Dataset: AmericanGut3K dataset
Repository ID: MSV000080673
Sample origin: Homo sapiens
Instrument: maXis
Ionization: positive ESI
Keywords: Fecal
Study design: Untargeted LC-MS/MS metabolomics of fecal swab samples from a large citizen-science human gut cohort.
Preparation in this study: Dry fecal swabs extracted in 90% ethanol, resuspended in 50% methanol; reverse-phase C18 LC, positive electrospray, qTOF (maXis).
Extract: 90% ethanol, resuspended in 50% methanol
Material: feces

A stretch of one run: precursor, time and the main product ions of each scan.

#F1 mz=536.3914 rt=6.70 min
strong (>30%): 89.058 133.087 166.091 177.113 439.251 527.880 528.376 530.352 536.389
medium (5-30%): 534.385

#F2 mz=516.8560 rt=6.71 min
strong (>30%): 89.060 133.086 177.112 508.844
medium (5-30%): 188.101 221.141 232.129 505.870 508.346 516.858

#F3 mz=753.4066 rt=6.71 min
strong (>30%): 751.415 751.524 753.400
medium (5-30%): 513.325 631.383 633.359 634.372 691.401 693.382 750.500

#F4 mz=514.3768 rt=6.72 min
strong (>30%): 89.059 133.085 177.112 221.140 508.344
medium (5-30%): 85.102 414.768 417.243 505.871 506.365

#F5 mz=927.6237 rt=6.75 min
strong (>30%): 927.624
medium (5-30%): 89.060 133.085 923.673 924.675 925.483
weak (<5%): 865.461 923.502 924.503 925.659

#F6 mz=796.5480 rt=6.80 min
strong (>30%): 796.548
medium (5-30%): 792.595
weak (<5%): 89.059 133.084 177.115 255.232 793.603 794.451 794.597

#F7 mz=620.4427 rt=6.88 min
strong (>30%): 620.443
medium (5-30%): 331.953 393.971 475.994 477.990 540.005
weak (<5%): 243.941 245.938 455.987 558.020

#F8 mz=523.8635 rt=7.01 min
strong (>30%): 89.059 133.085 177.113 509.403 515.351
medium (5-30%): 221.138 417.243 512.872 513.381 515.851

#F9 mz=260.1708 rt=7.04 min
strong (>30%): 175.061
medium (5-30%): 102.093 107.083 138.148 146.052 147.069 163.149 188.072 189.072 258.275

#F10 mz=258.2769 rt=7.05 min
strong (>30%): 258.279
medium (5-30%): 84.089 85.103 147.065 172.167 188.071 189.082 235.236 256.259
weak (<5%): 102.092

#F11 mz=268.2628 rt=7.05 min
strong (>30%): 268.266
medium (5-30%): 85.101 137.139 175.991 191.182 245.015

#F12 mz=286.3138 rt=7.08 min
strong (>30%): 286.312
medium (5-30%): 85.100 157.097 189.162 268.301
weak (<5%): 128.052 136.113 163.142 177.110 227.213

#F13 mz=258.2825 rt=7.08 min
strong (>30%): 258.279
medium (5-30%): 146.062 175.063 188.072 189.068 200.087 214.117
weak (<5%): 85.065 215.025 256.261

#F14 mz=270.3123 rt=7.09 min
strong (>30%): 270.316
weak (<5%): 85.103 118.890 151.108 172.079 176.985 186.118 197.152 235.208 251.198

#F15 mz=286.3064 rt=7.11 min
strong (>30%): 286.308
medium (5-30%): 85.101 111.120 127.147 129.054 141.173 147.070 175.063 176.072 185.101

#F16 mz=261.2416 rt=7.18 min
strong (>30%): 116.047 146.061 175.063 176.069 188.067 189.071 216.113 231.033 243.086 259.273

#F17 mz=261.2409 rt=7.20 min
strong (>30%): 175.063
medium (5-30%): 117.125 119.087 171.054 176.055 189.074 224.168

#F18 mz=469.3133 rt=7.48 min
strong (>30%): 469.310
medium (5-30%): 117.057 133.084 309.280 331.197 449.394 450.392 466.317 467.813
weak (<5%): 126.025

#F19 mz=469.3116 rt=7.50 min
strong (>30%): 469.315
medium (5-30%): 449.336 449.384 450.393 466.299 466.540 467.306
weak (<5%): 217.159 227.174 239.142

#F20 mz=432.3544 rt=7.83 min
strong (>30%): 151.076 414.350
medium (5-30%): 98.984 150.064 152.079 205.123 413.344 415.353 416.353 432.355

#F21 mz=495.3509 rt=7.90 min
strong (>30%): 311.294
medium (5-30%): 87.045 89.059 133.086 177.111 272.700 311.252 312.293
weak (<5%): 81.070 85.100

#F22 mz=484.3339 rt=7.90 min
strong (>30%): 311.296
medium (5-30%): 83.089 113.135 133.086 177.110 267.268 312.290 313.276 481.351 482.411

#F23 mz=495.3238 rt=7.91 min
strong (>30%): 311.295 495.323
medium (5-30%): 89.059 133.087 177.113 312.297 493.353
weak (<5%): 109.099 333.188 475.380

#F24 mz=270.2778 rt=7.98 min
strong (>30%): 270.281
medium (5-30%): 85.102 97.101
weak (<5%): 125.072 160.118 253.257

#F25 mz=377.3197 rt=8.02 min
strong (>30%): 377.318
medium (5-30%): 153.086 157.104 159.124 197.129 209.198 237.165 252.181 275.177 311.285

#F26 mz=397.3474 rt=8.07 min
strong (>30%): 397.346
medium (5-30%): 86.096 119.086 131.085 161.134 169.105 173.134 177.128 199.145 267.212

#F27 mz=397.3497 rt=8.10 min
strong (>30%): 397.345
medium (5-30%): 86.095 107.086 109.100 125.137 143.094 243.168 259.238 379.331 381.343

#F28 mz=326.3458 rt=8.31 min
strong (>30%): 120.090 161.126 195.086 229.223 277.214 284.298 286.308 307.196 324.297 324.329

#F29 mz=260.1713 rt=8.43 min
strong (>30%): 175.063
medium (5-30%): 146.062 146.107 155.082 158.062 174.049 176.067 189.076 190.092 213.151

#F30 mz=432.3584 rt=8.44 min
strong (>30%): 98.983 164.082 191.107 432.359
medium (5-30%): 152.083 163.113 189.091 325.306 415.349 430.374

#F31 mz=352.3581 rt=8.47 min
strong (>30%): 352.360
medium (5-30%): 100.076 135.117 184.072 187.080 264.272 267.883 312.327 335.221 350.338

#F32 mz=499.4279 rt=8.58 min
strong (>30%): 160.075 496.568 499.431
medium (5-30%): 87.046 121.102 161.079 177.103 203.129 497.384 497.442

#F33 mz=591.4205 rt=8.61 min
strong (>30%): 334.241 339.326 352.253 366.265 591.426
medium (5-30%): 117.089 340.333 348.256 572.475 577.476

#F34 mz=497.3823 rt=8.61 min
strong (>30%): 494.567 495.569 497.381
medium (5-30%): 98.983 160.075 495.375
weak (<5%): 242.284

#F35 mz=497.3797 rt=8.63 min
strong (>30%): 494.566 495.567 497.381
medium (5-30%): 98.983 160.077

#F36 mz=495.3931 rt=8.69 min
strong (>30%): 98.984
medium (5-30%): 267.171 435.358 436.363
weak (<5%): 116.994 457.338

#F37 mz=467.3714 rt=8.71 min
strong (>30%): 467.371
medium (5-30%): 98.984
weak (<5%): 135.119 177.132 239.148 288.137 363.652 463.671 464.470 465.437

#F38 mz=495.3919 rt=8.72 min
strong (>30%): 98.984
medium (5-30%): 267.172 435.361
weak (<5%): 116.994 457.336

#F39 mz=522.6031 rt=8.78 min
strong (>30%): 522.597
weak (<5%): 79.058 81.069 147.119 270.312 295.141 325.291 403.401 505.423 520.411

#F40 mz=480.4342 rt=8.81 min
strong (>30%): 98.983
medium (5-30%): 116.995 268.180 436.358 437.362
weak (<5%): 100.985 267.170 269.182 435.351

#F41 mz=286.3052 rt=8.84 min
strong (>30%): 168.978 175.061 189.065 284.330
medium (5-30%): 174.053 199.164 201.168 250.211 266.259 268.295

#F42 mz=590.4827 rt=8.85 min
strong (>30%): 334.241 352.254 366.268 572.478 590.482
medium (5-30%): 124.007 335.246 348.256 349.262 353.250

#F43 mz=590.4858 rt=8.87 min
strong (>30%): 124.005 334.240 352.253 366.264 572.466 590.481
medium (5-30%): 252.271 348.260 349.258 354.252

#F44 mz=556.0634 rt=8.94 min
strong (>30%): 117.089 124.087
medium (5-30%): 159.118 161.128 169.117 215.150 244.166 245.227 553.439 554.427

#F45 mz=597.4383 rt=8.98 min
strong (>30%): 594.446 597.434
medium (5-30%): 86.056 233.175 264.265 275.115 281.250 315.244 593.429 595.459

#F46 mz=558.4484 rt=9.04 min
strong (>30%): 124.087
medium (5-30%): 87.043 98.985 123.088 125.091 233.182 555.435 555.510 556.450 556.542

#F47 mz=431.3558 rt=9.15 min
strong (>30%): 98.984
medium (5-30%): 165.091 167.070 429.373 431.351
weak (<5%): 151.074

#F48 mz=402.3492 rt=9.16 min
strong (>30%): 402.349
medium (5-30%): 136.053 137.059 138.066 177.091
weak (<5%): 150.068 163.073 178.094 191.104 400.355

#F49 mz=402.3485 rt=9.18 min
strong (>30%): 402.350
medium (5-30%): 136.051 137.059 138.068 177.091 400.357
weak (<5%): 121.063 150.070 163.074 178.094

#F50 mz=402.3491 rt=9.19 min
strong (>30%): 137.060 177.090 402.349
medium (5-30%): 136.051 138.067 150.067 163.074 400.355
weak (<5%): 97.100 124.052

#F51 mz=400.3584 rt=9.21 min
strong (>30%): 137.059 177.091 400.357
medium (5-30%): 95.084 96.079 121.064 136.051 138.067 369.328 398.351

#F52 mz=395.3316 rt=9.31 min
strong (>30%): 395.328
medium (5-30%): 77.002 284.294
weak (<5%): 79.057 161.136 189.165 236.152 253.193 259.216 393.207

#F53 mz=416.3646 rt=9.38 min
strong (>30%): 151.075 416.365
medium (5-30%): 150.067 152.080 191.108 414.373
weak (<5%): 123.079 137.060 164.080 177.090

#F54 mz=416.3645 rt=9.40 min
strong (>30%): 151.075 416.365
medium (5-30%): 150.068 152.079 191.107
weak (<5%): 177.091 205.122 414.373

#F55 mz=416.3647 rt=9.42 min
strong (>30%): 151.075 416.365
medium (5-30%): 150.067 152.080 177.091 191.107
weak (<5%): 164.083 414.374

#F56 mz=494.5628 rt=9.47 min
strong (>30%): 98.984 494.567
medium (5-30%): 267.173 435.361
weak (<5%): 116.994 140.010 187.036 267.144

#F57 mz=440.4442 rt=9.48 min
strong (>30%): 402.372 438.503
medium (5-30%): 98.984 100.985 174.181 369.351 438.396 440.442
weak (<5%): 119.050 402.323

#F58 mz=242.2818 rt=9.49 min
strong (>30%): 242.281
medium (5-30%): 85.100 147.120
weak (<5%): 85.053 134.091 205.173 205.196 239.173

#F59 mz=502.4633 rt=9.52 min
strong (>30%): 502.465
medium (5-30%): 138.056 159.117 194.117 232.167 260.204 430.378 457.283 500.413 500.465

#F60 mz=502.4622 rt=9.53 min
strong (>30%): 502.466
medium (5-30%): 165.085 378.263 399.230 431.384 457.286 458.345 500.320 500.423 500.464

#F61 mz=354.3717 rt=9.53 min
strong (>30%): 354.376
medium (5-30%): 170.194 180.921 200.967 203.184 256.718 259.171 283.769 289.190 352.239

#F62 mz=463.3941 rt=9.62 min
strong (>30%): 98.984
medium (5-30%): 125.131 184.065 205.196 227.033 252.270 267.171 312.320 440.373 461.391

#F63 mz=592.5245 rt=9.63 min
strong (>30%): 592.533
medium (5-30%): 309.336 371.113 513.553 558.525 576.557 589.347 589.383 589.432 590.470

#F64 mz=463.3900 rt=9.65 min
strong (>30%): 98.984
medium (5-30%): 125.099 151.145 161.123 187.153 225.052 239.147 385.295 403.242 421.331

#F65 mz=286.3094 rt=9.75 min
strong (>30%): 286.309
medium (5-30%): 85.101 174.057 175.066 186.052 263.901
weak (<5%): 172.076 188.066 189.077 257.953

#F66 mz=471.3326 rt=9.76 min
strong (>30%): 428.384 471.330
medium (5-30%): 413.934 429.392 468.345 468.464 468.546 469.313 469.341 469.411

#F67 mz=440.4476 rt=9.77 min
strong (>30%): 438.503 440.444
medium (5-30%): 438.398
weak (<5%): 421.335 425.300

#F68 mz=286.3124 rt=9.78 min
strong (>30%): 286.309
medium (5-30%): 100.075 175.061
weak (<5%): 85.101 123.054 146.058 158.061 186.089 200.070 284.279

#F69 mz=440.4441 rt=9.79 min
strong (>30%): 438.503
medium (5-30%): 87.043 98.983 438.407 440.444
weak (<5%): 149.130 161.132 422.357

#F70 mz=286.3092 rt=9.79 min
strong (>30%): 286.313
medium (5-30%): 85.100 92.055 175.061 247.815 272.793
weak (<5%): 139.048 229.113 255.115 284.302

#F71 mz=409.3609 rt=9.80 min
strong (>30%): 409.357
medium (5-30%): 81.068 109.064 111.115 187.123 201.161 205.197 219.180 256.194 339.301

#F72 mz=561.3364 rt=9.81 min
strong (>30%): 559.387
medium (5-30%): 124.087 271.325 279.227 310.314 315.195 515.315 545.491 559.145 559.341

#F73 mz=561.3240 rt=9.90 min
strong (>30%): 559.385 561.316
medium (5-30%): 137.131 162.134 282.274 292.232 545.487 546.511 558.984 559.516

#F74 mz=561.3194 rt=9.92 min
strong (>30%): 559.380 561.323
medium (5-30%): 97.094 161.092 205.134 264.270 515.324 545.484 559.033 559.331

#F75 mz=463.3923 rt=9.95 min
strong (>30%): 98.984
medium (5-30%): 95.083 121.104 131.086 137.130 205.193 225.049 295.215 375.951 447.468

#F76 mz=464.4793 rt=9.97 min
strong (>30%): 98.984 464.484
medium (5-30%): 116.995 215.084 295.207 348.370 358.348 407.287 419.441 461.378

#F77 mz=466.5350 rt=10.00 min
strong (>30%): 464.480 466.539
medium (5-30%): 98.985 251.050 281.053 445.540 454.332 463.506 464.224 464.431

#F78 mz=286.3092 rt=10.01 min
strong (>30%): 286.310
weak (<5%): 85.099 86.061 111.077 116.976 127.146 130.065 144.084 175.062 231.968

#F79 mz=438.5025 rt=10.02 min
strong (>30%): 98.984 438.504
medium (5-30%): 85.100 100.988 436.393 436.458
weak (<5%): 149.113 271.213 353.289 436.819

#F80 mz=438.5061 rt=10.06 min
strong (>30%): 98.984 438.503
medium (5-30%): 116.996 148.993 268.182 308.247 395.255 415.211 436.393 436.459

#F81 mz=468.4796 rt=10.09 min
strong (>30%): 466.533
medium (5-30%): 93.071 451.365 465.418

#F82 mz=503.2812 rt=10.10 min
strong (>30%): 503.285
medium (5-30%): 165.090 225.157 275.280 399.238 457.268 492.671 500.475 501.337 501.378

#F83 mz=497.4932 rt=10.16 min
strong (>30%): 494.568 495.569
medium (5-30%): 254.280 255.231
weak (<5%): 161.135 203.126 284.291 494.408

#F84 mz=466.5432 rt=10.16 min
strong (>30%): 98.985 239.148 464.417 464.478
medium (5-30%): 243.290 346.713 388.123 414.079 447.441 449.198

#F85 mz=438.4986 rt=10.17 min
strong (>30%): 98.984 438.502
medium (5-30%): 151.173 203.130 267.173 436.461
weak (<5%): 87.037 245.228 282.231 397.378

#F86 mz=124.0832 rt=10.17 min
strong (>30%): 83.059

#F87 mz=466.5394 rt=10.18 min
strong (>30%): 466.535
medium (5-30%): 464.431 464.479
weak (<5%): 229.179 311.293 368.868 409.179 421.302 464.383 464.702

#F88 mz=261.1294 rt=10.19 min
strong (>30%): 173.901 175.062 261.131
medium (5-30%): 145.084 147.070 176.063 188.075 200.203 202.093 244.132

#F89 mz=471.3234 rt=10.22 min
strong (>30%): 471.328
medium (5-30%): 134.084 178.120 207.067 328.833 423.322 451.462 468.495 469.395 469.561

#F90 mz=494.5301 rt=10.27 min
strong (>30%): 494.530
medium (5-30%): 87.045 98.985 151.152 175.818 240.264 256.266 345.654 475.671 492.513

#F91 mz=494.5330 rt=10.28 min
strong (>30%): 98.984 492.442 492.520
medium (5-30%): 119.117 166.094 256.264 270.280 270.301 432.652 491.412

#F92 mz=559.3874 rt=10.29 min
strong (>30%): 515.315 556.374 557.536 559.380
medium (5-30%): 283.264 311.296 542.521 553.546 557.357 557.401

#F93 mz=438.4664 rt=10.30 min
strong (>30%): 98.984 438.465
medium (5-30%): 115.961 123.116 214.214 233.183 242.180 393.318 436.392 436.453

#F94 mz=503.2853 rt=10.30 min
strong (>30%): 503.282
medium (5-30%): 127.039 219.084 252.153 276.278 457.278 459.306 460.276 500.327 501.379

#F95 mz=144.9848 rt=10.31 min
strong (>30%): 121.966 144.981
medium (5-30%): 131.961 135.864

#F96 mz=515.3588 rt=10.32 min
strong (>30%): 515.357
medium (5-30%): 119.006 228.236 233.798 427.274 512.419 512.466 513.332 513.382 513.409

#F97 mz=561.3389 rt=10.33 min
strong (>30%): 559.380
medium (5-30%): 125.081 158.126 263.235 300.186 458.283 515.320 520.506 558.460 559.526

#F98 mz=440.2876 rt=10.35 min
strong (>30%): 438.505
medium (5-30%): 206.153 352.675 373.789 422.473 437.239 438.258 438.409 440.294
weak (<5%): 179.141

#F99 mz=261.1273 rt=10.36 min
strong (>30%): 175.061 261.129
medium (5-30%): 176.067 231.117

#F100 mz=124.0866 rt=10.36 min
strong (>30%): 124.087
weak (<5%): 83.059

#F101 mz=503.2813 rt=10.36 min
strong (>30%): 503.281
medium (5-30%): 329.017 371.226 399.237 458.303 459.252 490.826 500.187 501.370 501.507

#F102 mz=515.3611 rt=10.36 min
strong (>30%): 515.357
medium (5-30%): 133.101 248.068 256.243 453.921 469.305 469.361 513.353 513.390
weak (<5%): 513.529

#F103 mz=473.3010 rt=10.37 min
strong (>30%): 471.330
medium (5-30%): 171.023 177.110 191.105 433.967 466.233 470.401

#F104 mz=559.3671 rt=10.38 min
strong (>30%): 87.045 124.089 262.169 293.198 311.295 515.335 516.315 556.526 557.389 557.455

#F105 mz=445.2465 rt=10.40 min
strong (>30%): 445.241
medium (5-30%): 180.070 217.180 354.207 390.206 420.978 443.110 443.147 443.300 443.462

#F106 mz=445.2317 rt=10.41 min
strong (>30%): 179.971 399.228 404.966 443.302 443.336
medium (5-30%): 133.103 326.977 353.200 401.321 442.461

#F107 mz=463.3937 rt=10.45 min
strong (>30%): 98.984
medium (5-30%): 116.996 214.244 245.150 295.193 297.069 298.302 369.352 460.445 461.437

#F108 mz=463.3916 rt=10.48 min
strong (>30%): 98.982
medium (5-30%): 117.003 146.959 165.091 214.087 295.205 461.326 461.447 461.482 461.713

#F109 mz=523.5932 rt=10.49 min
strong (>30%): 112.090 166.159 217.850 224.060 256.267 316.009 348.964 475.447 520.539 521.494

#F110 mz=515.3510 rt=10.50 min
strong (>30%): 515.349
medium (5-30%): 141.159 165.094 230.124 262.222 309.279 469.313 512.513 513.259 513.509
